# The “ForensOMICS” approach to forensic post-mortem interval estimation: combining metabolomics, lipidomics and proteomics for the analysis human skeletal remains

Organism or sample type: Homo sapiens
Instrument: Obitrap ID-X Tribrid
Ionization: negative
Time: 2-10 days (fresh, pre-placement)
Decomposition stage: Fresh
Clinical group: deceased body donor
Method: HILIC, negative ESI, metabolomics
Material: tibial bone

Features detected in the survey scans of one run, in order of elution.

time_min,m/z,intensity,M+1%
4.66,495.301,7.2e4,39
4.67,677.497,9.0e4,49
4.70,636.458,3.9e4,36
4.70,584.824,3.0e4,-
4.71,807.500,8.3e4,48
4.71,705.516,6.6e4,54
4.71,461.340,5.7e4,35
4.71,779.552,4.6e4,-
4.72,448.848,3.1e4,-
4.76,763.559,1.3e5,46
4.76,597.409,8.6e4,-
4.76,614.399,6.2e4,36
4.76,711.386,4.2e4,40
4.76,461.304,5.9e4,33
4.76,1119.708,3.3e4,-
4.79,598.413,3.0e4,-
4.80,871.651,4.9e4,53
4.80,1165.716,3.4e4,-
4.83,561.486,4.2e4,-
4.83,553.329,3.4e4,-
4.86,622.346,3.2e4,45
4.88,524.357,8.6e4,37
4.89,412.121,8.7e4,-
4.89,621.344,7.7e4,-
4.89,498.342,4.1e4,-
4.90,497.338,6.4e4,-
4.90,735.527,4.1e4,39
4.92,495.302,5.2e4,34
4.92,522.320,3.6e4,-
4.93,505.330,1.5e5,36
4.94,637.429,4.0e4,38
4.94,619.307,3.8e4,-
4.97,719.484,4.1e4,42
5.05,491.248,3.6e4,-
5.06,761.542,5.9e4,70
5.06,556.879,3.7e4,-
5.07,523.362,4.7e4,-
5.07,458.419,3.6e4,-
5.10,575.465,4.4e4,-
5.18,894.202,1.1e5,78
